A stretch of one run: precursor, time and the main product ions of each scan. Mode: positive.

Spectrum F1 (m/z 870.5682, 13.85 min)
medium, 5-25%:
333.188; 188.102; 201.111; 144.076; 221.142; 287.148; 117.093; 457.314; 860.065; 311.295; 867.612; 357.334; 789.465; 269.297; 223.155; 334.189; 115.074; 745.423; 419.233; 179.098; 313.306; 443.294; 859.565; 320.183; 245.142; 298.255; 705.516; 322.758
strong, 25-60%:
166.093; 210.120; 177.113; 232.129; 866.606
very strong, above 60% of base peak:
868.573; 133.086; 868.072

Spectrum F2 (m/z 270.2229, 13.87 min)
weak, below 5%:
167.074; 243.165; 182.117; 142.104; 162.108; 131.060; 214.100; 122.089; 152.108; 115.965; 96.080; 171.106; 224.109; 239.136; 139.072; 181.131
medium, 5-25%:
207.148; 98.060; 140.104; 229.147; 208.149; 123.081; 169.101; 230.142; 158.190
strong, 25-60%:
168.101; 226.144; 167.119
very strong, above 60% of base peak:
225.160

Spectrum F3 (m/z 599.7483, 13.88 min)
medium, 5-25%:
283.172; 377.216; 597.393; 131.069; 596.496; 265.159; 419.227; 188.109; 210.118; 222.141; 111.073; 333.193; 111.119; 144.077; 254.150; 353.210; 471.328; 463.259; 219.120; 481.257; 289.167; 543.319; 327.207; 597.523; 165.090; 437.239; 124.086; 261.150; 357.339
strong, 25-60%:
177.113; 166.091; 221.139
very strong, above 60% of base peak:
133.085

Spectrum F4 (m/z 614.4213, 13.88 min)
medium, 5-25%:
232.130; 144.078; 221.139; 421.255; 583.407; 614.414; 168.109; 311.295; 333.190; 283.183; 582.392; 611.328; 124.079; 463.237; 377.216; 284.178; 183.212; 443.297; 501.345; 175.097; 134.092; 612.391; 611.482; 349.176; 117.092; 523.274
strong, 25-60%:
188.104; 177.114
very strong, above 60% of base peak:
133.084

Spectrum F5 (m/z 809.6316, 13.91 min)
weak, below 5%:
200.124; 480.395; 543.391; 631.542; 215.156
medium, 5-25%:
243.178; 185.134; 117.090; 115.111; 807.562; 806.511; 272.203; 289.238; 371.236; 429.287; 232.197; 782.507; 234.178; 175.131; 487.322; 191.164; 221.135; 617.430; 291.215; 369.265; 405.325; 239.131; 139.075; 445.311; 737.506; 203.122; 251.188; 365.293
strong, 25-60%:
233.174; 231.196
very strong, above 60% of base peak:
173.154

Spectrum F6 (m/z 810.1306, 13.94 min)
medium, 5-25%:
117.092; 807.565; 214.156; 115.112; 269.716; 175.132; 174.154; 808.562; 347.275; 157.120; 251.186; 226.953; 783.001; 243.172; 272.201; 145.082; 807.434; 748.549; 807.516; 301.211; 291.209; 752.520; 289.237; 545.368; 155.096; 283.265; 150.104; 232.200
strong, 25-60%:
231.197; 185.132; 203.125; 233.172
very strong, above 60% of base peak:
173.153

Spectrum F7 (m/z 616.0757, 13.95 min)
medium, 5-25%:
289.167; 197.107; 232.133; 613.322; 254.135; 383.199; 167.091; 614.357; 357.219
strong, 25-60%:
283.175; 188.103; 377.213; 166.092; 144.074; 221.135
very strong, above 60% of base peak:
177.112; 133.085; 333.188

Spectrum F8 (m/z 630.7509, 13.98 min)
medium, 5-25%:
300.227; 232.129; 499.367; 628.952; 276.151
strong, 25-60%:
333.188; 166.089; 188.107; 628.436; 628.771; 377.215; 221.143; 421.240; 283.174; 628.099; 443.305; 569.314; 507.273; 337.112; 419.220; 311.304; 312.299; 628.906; 503.294
very strong, above 60% of base peak:
177.113; 133.084; 144.077

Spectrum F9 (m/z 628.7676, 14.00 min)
medium, 5-25%:
117.090; 377.209; 283.173; 188.101; 221.137; 254.145; 628.764; 421.240; 441.320; 166.089; 419.219; 175.095; 337.109; 503.296; 507.273; 239.148; 243.150; 180.102; 375.202; 168.115; 124.083; 399.285; 588.042; 312.300; 102.070; 365.157
strong, 25-60%:
144.077; 177.114; 333.189
very strong, above 60% of base peak:
133.085

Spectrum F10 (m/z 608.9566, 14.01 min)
strong, 25-60%:
337.110; 606.904; 207.138; 428.315; 115.114; 313.305; 471.328; 272.191; 367.162; 607.286; 175.094; 262.245; 606.452; 185.134; 395.258; 541.057; 249.206; 131.017; 365.137; 261.133; 249.179; 157.121; 223.127; 213.079; 607.390
very strong, above 60% of base peak:
607.454; 173.153; 371.237; 117.088; 606.381; 231.200; 133.085

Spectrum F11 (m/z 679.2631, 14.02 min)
weak, below 5%:
676.457; 243.101; 365.062; 439.205; 265.108; 675.508; 177.109; 367.146; 495.283
medium, 5-25%:
366.137; 677.472; 677.427; 338.105; 676.963
strong, 25-60%:
337.104
very strong, above 60% of base peak:
365.137

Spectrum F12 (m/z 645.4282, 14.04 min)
medium, 5-25%:
254.143; 285.166; 333.179; 334.189; 611.429; 166.087; 421.241; 283.180; 375.198; 457.322; 507.273; 643.540
strong, 25-60%:
210.117; 311.295; 643.472; 232.131; 587.534; 643.424; 144.077; 603.386; 469.322; 419.214
very strong, above 60% of base peak:
177.113; 188.104; 377.214; 133.085

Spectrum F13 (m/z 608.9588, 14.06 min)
medium, 5-25%:
185.137; 489.338; 429.291; 117.088; 115.112; 487.321; 606.894; 490.344; 311.222; 371.241; 563.391; 606.404; 387.270; 214.158; 174.158; 607.410; 233.178; 447.293; 369.268; 175.132; 133.086; 372.246; 562.400; 445.314
strong, 25-60%:
231.195
very strong, above 60% of base peak:
173.154

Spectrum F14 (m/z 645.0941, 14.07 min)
medium, 5-25%:
611.376; 175.090; 419.234; 117.091; 421.246; 487.344; 283.171; 465.267; 612.436
strong, 25-60%:
210.118; 611.929; 643.477; 221.139; 333.191; 144.077; 254.146; 311.297; 485.346; 613.342
very strong, above 60% of base peak:
188.104; 133.086; 166.090; 377.213; 611.429; 177.116

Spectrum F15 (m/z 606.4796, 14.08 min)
medium, 5-25%:
117.090; 487.328; 175.133; 603.479; 369.269; 429.284; 604.414; 289.235; 604.039; 469.326; 233.178; 505.367; 311.223; 604.471; 603.724; 216.927; 602.419; 237.134; 165.090; 365.146; 387.271; 251.157; 545.366; 603.677
strong, 25-60%:
115.112; 603.386; 231.196; 603.038; 489.334
very strong, above 60% of base peak:
173.154

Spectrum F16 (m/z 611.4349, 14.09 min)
medium, 5-25%:
429.281; 609.433; 543.384; 311.218; 174.158; 159.138; 216.924; 369.256; 226.951
strong, 25-60%:
115.113; 117.090; 231.196
very strong, above 60% of base peak:
173.154

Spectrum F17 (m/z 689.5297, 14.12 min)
very strong, above 60% of base peak:
687.505

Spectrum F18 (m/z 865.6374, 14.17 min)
very strong, above 60% of base peak:
865.625

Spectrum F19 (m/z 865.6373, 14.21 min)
strong, 25-60%:
158.963; 133.087; 827.526
very strong, above 60% of base peak:
226.950

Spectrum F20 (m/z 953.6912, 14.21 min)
strong, 25-60%:
430.913; 362.924; 661.743; 133.086; 951.644
very strong, above 60% of base peak:
226.951

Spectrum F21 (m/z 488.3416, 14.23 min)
medium, 5-25%:
132.986; 377.220; 421.243; 227.966; 482.269; 469.111
strong, 25-60%:
158.965; 481.251; 485.358; 446.340; 486.361; 445.357
very strong, above 60% of base peak:
444.349; 216.923; 226.950

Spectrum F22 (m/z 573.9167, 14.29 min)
medium, 5-25%:
333.186; 513.378; 525.284; 175.098; 232.127; 102.068; 465.270; 427.303; 515.357; 463.251; 458.320; 551.301
strong, 25-60%:
144.076; 377.214; 166.089; 283.178; 188.104; 569.319; 221.140; 210.117; 421.241
very strong, above 60% of base peak:
133.086; 177.112

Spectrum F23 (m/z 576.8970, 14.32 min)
medium, 5-25%:
421.246; 574.020; 375.197; 422.246; 210.117; 117.089; 188.107; 283.174; 97.102; 331.172; 427.304; 419.231; 217.097; 266.169; 515.349
strong, 25-60%:
133.086; 333.190; 569.316; 221.137; 573.361; 144.077; 573.683; 166.090
very strong, above 60% of base peak:
177.112; 377.217

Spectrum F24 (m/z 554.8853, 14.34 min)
strong, 25-60%:
552.362; 124.083; 421.230; 481.259; 144.074; 551.884; 221.135; 525.292; 551.854; 419.216; 117.091; 327.204; 552.317; 347.151; 551.310; 251.079; 469.760
very strong, above 60% of base peak:
188.102; 133.085; 177.112; 377.216; 333.186

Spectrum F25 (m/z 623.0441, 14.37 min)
weak, below 5%:
291.944
medium, 5-25%:
393.971; 620.904; 475.996; 413.977; 541.011; 455.985; 415.975; 351.958; 331.953; 289.940; 395.966; 274.930; 457.983; 621.414; 353.949; 373.966; 267.941
strong, 25-60%:
477.991; 558.014; 620.410
very strong, above 60% of base peak:
540.005

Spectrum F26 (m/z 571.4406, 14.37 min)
medium, 5-25%:
375.205; 124.082; 199.126; 283.181; 144.080; 239.152; 378.222; 134.093; 127.152; 487.317; 457.313; 485.334; 265.165; 203.034; 111.080; 510.055; 231.818; 309.190; 328.157; 552.708; 498.016; 499.353
strong, 25-60%:
569.315; 333.187; 419.233; 184.068; 377.211
very strong, above 60% of base peak:
177.113; 133.084

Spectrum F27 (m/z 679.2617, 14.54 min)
weak, below 5%:
394.336; 355.971; 495.043; 249.160; 386.023; 492.968; 665.057; 196.105; 563.070; 281.250; 350.677; 526.439; 551.104; 623.029
medium, 5-25%:
622.028; 99.119; 676.773; 570.734; 604.341; 336.373; 613.477; 501.325; 117.093; 515.725; 585.717; 607.886; 507.046; 247.064; 304.951; 343.097; 208.997; 508.791; 381.278
strong, 25-60%:
337.110; 366.137
very strong, above 60% of base peak:
365.135

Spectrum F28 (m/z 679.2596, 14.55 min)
weak, below 5%:
426.379; 155.102; 329.008; 616.674; 359.204; 176.114; 337.159; 622.018; 568.578; 192.138; 472.901; 279.215; 249.042; 447.037; 643.423; 382.233; 549.685; 437.048; 474.372; 500.784; 140.070; 299.012; 374.835; 437.199; 214.911; 367.147; 567.255; 581.227; 244.096; 369.391
medium, 5-25%:
366.144; 338.117; 488.760; 259.161
strong, 25-60%:
337.106
very strong, above 60% of base peak:
365.135

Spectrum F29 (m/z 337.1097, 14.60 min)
strong, 25-60%:
236.889; 285.796; 264.831; 300.069; 331.012; 189.051; 262.974; 242.117; 111.045; 167.000; 267.816; 317.147; 335.174; 158.103; 280.893; 219.945; 329.864; 253.012; 247.080; 286.036; 287.017
very strong, above 60% of base peak:
250.937; 218.867; 101.991; 204.052; 214.920; 279.025; 291.831; 137.056; 147.995; 211.986; 150.056; 306.150; 316.808; 235.099; 225.880

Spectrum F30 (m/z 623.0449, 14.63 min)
weak, below 5%:
411.982; 373.965; 291.942; 311.947; 478.989
medium, 5-25%:
475.995; 393.971; 455.987; 331.954; 415.972; 413.979; 541.010; 289.944; 287.946; 353.954; 351.960; 329.954; 457.981; 290.930; 395.968
strong, 25-60%:
477.990; 558.015
very strong, above 60% of base peak:
540.006

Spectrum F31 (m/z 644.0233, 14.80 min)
strong, 25-60%:
526.818; 553.469; 121.012; 475.990; 505.828; 389.767; 188.108; 212.912; 279.008; 409.054; 332.917; 444.962
very strong, above 60% of base peak:
602.033; 337.105; 515.342; 622.020; 456.991; 155.106; 177.110; 493.974; 580.886; 582.023; 642.439; 154.123; 475.146; 537.042; 477.851; 507.327; 527.186; 571.804; 312.059; 304.960; 233.078; 235.057; 499.917; 500.798

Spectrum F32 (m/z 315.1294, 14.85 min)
weak, below 5%:
184.926; 218.868; 140.894; 243.011; 268.971; 286.855; 95.045; 210.950; 172.863; 134.077; 204.924; 248.935; 134.010; 189.123; 247.078; 149.019; 258.978
medium, 5-25%:
150.064
strong, 25-60%:
105.035
very strong, above 60% of base peak:
149.060

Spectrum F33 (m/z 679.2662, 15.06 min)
weak, below 5%:
506.706; 573.313; 194.041; 338.154; 379.050; 173.099; 622.020; 406.119; 406.058; 615.653; 560.070; 294.816; 257.043; 311.762; 377.029; 614.734; 586.962; 606.663; 120.124; 402.785; 339.114; 611.316; 369.775; 661.224; 283.033; 494.085; 625.527; 409.910; 586.364; 381.896
medium, 5-25%:
338.108; 367.138; 243.092
strong, 25-60%:
337.105; 366.138
very strong, above 60% of base peak:
365.135

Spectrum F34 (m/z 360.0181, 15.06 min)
weak, below 5%:
311.868; 105.059; 351.980; 133.072; 231.019; 135.076; 187.923; 324.968; 203.128; 224.143; 341.341; 212.982; 298.942; 304.021; 312.216; 141.995; 255.876; 259.034; 270.982; 282.942; 271.934; 312.855
medium, 5-25%:
149.061; 106.037; 164.079; 300.988
strong, 25-60%:
105.035
very strong, above 60% of base peak:
163.075

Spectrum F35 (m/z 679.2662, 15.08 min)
weak, below 5%:
243.096; 456.009; 648.984; 367.137; 571.931; 340.127; 149.061; 227.128; 605.138; 384.469; 155.083; 621.622; 239.159; 301.089; 404.766; 282.924; 585.928; 289.948; 446.743; 614.817; 432.054; 458.911; 556.637; 384.975; 333.688; 427.150; 506.711; 326.955; 496.727; 669.009; 390.897
medium, 5-25%:
366.139; 338.108; 622.035
strong, 25-60%:
337.102
very strong, above 60% of base peak:
365.135

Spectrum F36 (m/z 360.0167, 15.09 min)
weak, below 5%:
192.958; 256.918; 250.929; 288.978; 266.893; 299.941; 321.239; 170.957; 278.862; 228.941; 295.779; 197.991; 339.794; 339.357; 356.139
medium, 5-25%:
149.061; 164.073; 307.997; 330.201; 106.041; 213.902
strong, 25-60%:
105.034
very strong, above 60% of base peak:
163.075

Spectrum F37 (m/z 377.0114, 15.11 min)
weak, below 5%:
227.843; 133.964; 317.062; 333.860; 285.988; 335.851
medium, 5-25%:
151.979; 105.041; 255.976; 115.957; 150.067; 167.994; 213.164; 231.906; 269.938; 110.104; 319.341; 211.035; 298.905; 346.994
very strong, above 60% of base peak:
149.060

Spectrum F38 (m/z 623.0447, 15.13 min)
weak, below 5%:
333.947; 559.020; 290.925; 478.989
medium, 5-25%:
475.992; 393.970; 455.989; 413.976; 415.971; 541.006; 331.955; 457.983; 351.960; 289.944; 353.955; 287.946; 395.966
strong, 25-60%:
558.017; 477.989
very strong, above 60% of base peak:
540.007

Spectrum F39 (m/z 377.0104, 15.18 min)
medium, 5-25%:
150.067; 133.974; 135.978; 180.983; 350.010; 146.946; 238.926; 364.888; 151.981; 353.957; 149.019; 115.954; 329.905; 97.066; 360.899; 283.869; 105.032; 353.841; 284.942; 355.062; 257.994; 269.928; 150.953; 345.158; 294.889; 297.993; 248.944; 294.924; 218.885; 266.994; 307.091; 244.854; 322.794; 168.098; 266.959
very strong, above 60% of base peak:
149.059

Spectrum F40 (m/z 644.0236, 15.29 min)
medium, 5-25%:
105.032
strong, 25-60%:
593.916; 337.102; 520.854; 351.826; 351.028; 362.830; 483.657; 180.005; 572.973; 221.093; 246.938; 486.873; 411.982; 365.139; 378.975; 566.819; 369.985; 601.887; 598.405; 484.327; 562.997; 324.376; 383.790; 446.940; 370.369; 419.867; 384.850; 406.018; 455.875; 217.933; 335.104; 497.928; 527.081
very strong, above 60% of base peak:
602.022; 149.058

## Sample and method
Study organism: Colostethus panamansis
Acquired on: maXis
Medium: R2A broth
Extract: ethyl acetate
Setting: ventral skin
Project: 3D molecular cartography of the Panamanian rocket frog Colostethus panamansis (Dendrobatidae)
